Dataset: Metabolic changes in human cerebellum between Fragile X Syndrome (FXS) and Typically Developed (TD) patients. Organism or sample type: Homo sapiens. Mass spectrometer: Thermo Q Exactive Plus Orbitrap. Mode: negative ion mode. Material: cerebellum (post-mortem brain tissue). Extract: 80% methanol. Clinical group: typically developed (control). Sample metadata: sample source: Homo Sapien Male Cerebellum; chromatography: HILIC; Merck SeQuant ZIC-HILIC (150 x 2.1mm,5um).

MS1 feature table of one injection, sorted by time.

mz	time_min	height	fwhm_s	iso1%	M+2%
116.923	11.83	3.6e4	17	-	-
214.908	11.83	2.6e4	49	-	-
188.939	11.83	2.6e4	28	-	-
107.024	11.85	2.8e4	7	-	-
124.050	11.85	2.5e4	16	-	-
125.035	11.85	2.3e4	10	-	-
244.875	11.90	2.3e4	15	-	-
100.003	11.93	3.4e4	13	-	-
234.839	11.93	3.2e4	7	-	-
202.890	11.93	3.0e4	48	-	-
178.933	11.93	2.5e4	45	-	-
115.039	11.95	1.5e5	9	-	-
136.918	11.95	4.7e4	39	-	-
135.894	11.95	3.4e4	76	-	-
132.056	11.97	1.6e5	6	-	-
84.008	11.97	1.6e5	15	-	-
163.062	11.97	8.5e4	6	-	-
120.056	11.97	6.3e4	7	-	-
175.062	11.97	4.9e4	6	-	-
166.858	11.97	2.3e4	52	-	-
129.018	12.00	2.5e4	16	-	-
92.928	12.02	1.7e5	58	-	-
78.958	12.02	1.4e5	10	-	-
174.917	12.02	2.3e4	10	-	-
114.933	12.05	2.2e5	6	-	-
201.113	12.05	2.6e4	39	-	-
237.007	12.05	2.4e4	10	-	-
240.888	12.07	4.8e4	53	-	-
256.862	12.07	3.9e4	48	-	-
116.932	12.07	3.4e4	23	-	-
230.851	12.07	2.8e4	15	-	-
116.930	12.10	6.8e4	6	-	-
159.893	12.12	9.8e4	185	-	-
134.912	12.12	3.7e4	351	-	-
116.923	12.12	3.1e4	6	-	-
121.028	12.17	2.1e5	6	-	-
120.056	12.17	6.1e4	13	-	-
130.040	12.17	5.4e4	10	-	-
121.051	12.17	3.7e4	9	-	-
160.051	12.17	2.4e4	6	-	-
109.039	12.19	1.8e5	16	-	-
163.062	12.19	7.6e4	10	-	-
118.040	12.19	5.1e4	6	-	-
133.051	12.19	4.7e4	7	-	-
175.062	12.19	4.1e4	9	-	-
147.067	12.19	3.8e4	10	-	-
162.066	12.19	3.4e4	9	-	-
124.050	12.19	2.8e4	10	-	-
115.039	12.22	1.6e5	17	-	-
97.028	12.22	3.6e4	12	-	-
100.984	12.24	1.7e5	55	-	-
158.892	12.27	5.7e4	96	-	-
187.062	12.27	4.1e4	10	-	-
225.089	12.27	2.5e4	10	-	-
146.024	12.29	2.1e5	13	-	-
116.932	12.29	3.4e4	7	-	-
116.923	12.31	3.2e4	6	-	-
84.008	12.34	1.7e5	62	-	-
133.065	12.34	2.5e4	9	-	-
107.035	12.36	2.2e5	9	-	-
132.056	12.36	1.4e5	9	-	-
148.051	12.36	9.0e4	9	-	-
122.035	12.36	7.0e4	7	-	-
136.051	12.36	6.8e4	28	-	-
120.056	12.36	6.4e4	9	-	-
134.035	12.36	5.8e4	9	-	-
133.051	12.36	5.6e4	6	-	-
91.029	12.36	5.5e4	10	-	-
130.040	12.36	5.0e4	6	-	-
105.045	12.36	4.9e4	6	-	-
175.062	12.36	4.6e4	7	-	-
186.078	12.36	4.2e4	7	-	-
121.051	12.36	4.0e4	7	-	-
118.040	12.36	3.9e4	9	-	-
162.066	12.36	3.9e4	7	-	-
131.035	12.36	3.9e4	6	-	-
147.067	12.36	3.6e4	6	-	-
124.050	12.36	3.5e4	9	-	-
177.077	12.36	3.2e4	6	-	-
189.077	12.36	2.9e4	7	-	-
188.939	12.36	2.9e4	23	-	-
110.035	12.36	2.6e4	12	-	-
138.066	12.36	2.6e4	13	-	-
201.077	12.36	2.4e4	7	-	-
137.940	12.36	2.3e4	23	-	-
150.066	12.39	4.3e4	9	-	-
234.872	12.41	1.2e5	65	-	-
238.870	12.43	1.2e5	90	-	-
237.871	12.43	1.1e5	102	-	-
78.958	12.43	1.1e5	86	-	-
220.026	12.43	2.3e4	5	-	-
240.871	12.46	1.7e5	83	-	-
115.039	12.46	1.7e5	9	-	-
236.870	12.46	7.8e4	54	-	-
245.023	12.48	5.3e4	11	-	-
170.996	12.48	4.9e4	33	-	-
347.124	12.48	4.7e4	13	-	-
196.903	12.48	4.3e4	57	-	-
219.992	12.48	3.9e4	16	-	-
116.931	12.48	3.6e4	36	-	-
298.995	12.48	3.1e4	20	-	-
191.019	12.48	2.8e4	38	-	-
265.057	12.49	5.6e4	17	4	-
101.060	12.51	1.4e5	22	-	-
230.151	12.51	9.4e4	16	-	-
185.090	12.51	8.2e4	16	-	-
100.932	12.51	7.8e4	12	-	-
115.920	12.51	5.8e4	16	-	-
263.019	12.51	5.1e4	19	-	-
116.923	12.51	2.8e4	10	-	-
203.088	12.51	2.5e4	9	-	-
201.033	12.51	2.4e4	12	-	-
313.186	12.51	4.2e4	13	-	-
230.076	12.53	7.4e4	12	-	-
219.028	12.53	4.9e4	19	-	-
303.012	12.53	3.8e4	16	-	-
105.045	12.53	3.4e4	12	-	-
220.026	12.53	2.6e4	4	-	-
285.001	12.54	3.0e4	20	-	-
114.933	12.56	2.2e5	10	-	-
242.873	12.56	7.1e4	83	-	-
146.101	12.56	6.0e4	15	-	-
263.009	12.56	2.9e4	17	-	-
127.039	12.56	2.4e4	39	-	-
115.039	12.58	1.6e5	17	-	-
239.871	12.58	7.5e4	74	-	-
116.933	12.58	2.7e4	6	-	-
355.188	12.58	2.7e4	23	-	-
175.062	12.63	3.3e4	13	-	-
108.019	12.65	3.9e4	10	-	-
116.923	12.68	3.4e4	7	-	-
145.050	12.73	8.3e4	13	-	-
122.035	12.73	4.0e4	10	-	-
183.138	12.73	2.7e4	36	-	-
149.046	12.73	2.3e4	7	-	-
150.001	12.75	2.3e4	22	-	-
109.941	12.77	3.6e4	121	-	-
116.923	12.77	2.9e4	6	-	-
116.933	12.77	2.4e4	6	-	-
216.853	12.80	1.3e5	13	-	-
419.988	12.80	3.9e4	9	21	-
110.024	12.80	3.1e4	38	-	-
217.854	12.80	2.7e4	15	-	-
375.982	12.80	2.3e4	10	-	-
115.039	12.82	2.0e5	7	-	-
159.527	12.82	9.2e4	13	-	-
364.026	12.82	3.9e4	9	9	-
358.019	12.82	3.1e4	9	9	-
342.044	12.83	1.2e5	11	-	-
240.051	12.83	3.8e4	11	10	-
216.051	12.85	3.6e4	12	-	-
116.932	12.85	3.4e4	15	-	-
201.906	12.87	4.2e4	86	-	-
187.061	12.87	2.9e4	9	-	-
397.964	12.87	2.4e4	10	-	-
114.933	12.89	2.2e5	22	-	-
131.081	12.89	1.7e5	9	-	-
116.923	12.89	2.9e4	9	-	-
101.060	12.92	1.5e5	70	-	-
202.943	12.92	3.4e4	52	-	-
145.050	12.94	8.5e4	9	-	-
136.051	12.94	6.3e4	7	-	-
92.024	12.94	4.8e4	12	-	-
134.035	12.94	4.7e4	9	-	-
121.051	12.94	3.9e4	7	-	-
124.050	12.94	3.4e4	15	-	-
118.040	12.94	3.1e4	7	-	-
189.077	12.94	3.1e4	6	-	-
162.066	12.94	3.0e4	9	-	-
107.024	12.94	2.8e4	7	-	-
125.034	12.94	2.7e4	10	-	-
315.002	12.94	2.3e4	15	-	-
235.079	12.97	6.1e4	17	-	-
211.060	12.97	4.4e4	16	-	-
174.101	12.97	3.2e4	13	-	-
271.082	12.97	3.1e4	12	-	-
369.198	12.97	2.6e4	13	-	-
156.077	12.97	2.4e4	15	-	-
156.066	12.97	2.4e4	15	-	-
108.019	12.97	2.3e4	19	-	-
195.086	12.99	1.9e5	17	-	-
131.081	12.99	1.8e5	12	-	-
92.928	12.99	1.7e5	38	-	-
155.070	12.99	3.1e4	222	-	-
200.173	12.99	2.4e4	51	-	-
313.007	13.00	4.0e4	15	-	-
293.064	13.02	3.7e4	15	-	-
178.059	13.02	3.7e4	19	-	-
116.932	13.02	3.5e4	10	-	-
313.022	13.04	2.3e4	16	-	-
98.023	13.06	1.4e5	32	-	-
100.003	13.06	2.5e4	30	-	-
145.050	13.09	4.7e4	6	-	-
115.039	13.11	1.9e5	28	-	-
134.894	13.16	1.9e5	30	-	-
132.056	13.16	1.9e5	9	-	-
145.050	13.16	1.4e5	9	-	-
94.992	13.16	1.3e5	93	-	-
148.051	13.16	1.2e5	6	-	-
163.062	13.16	9.0e4	9	-	-
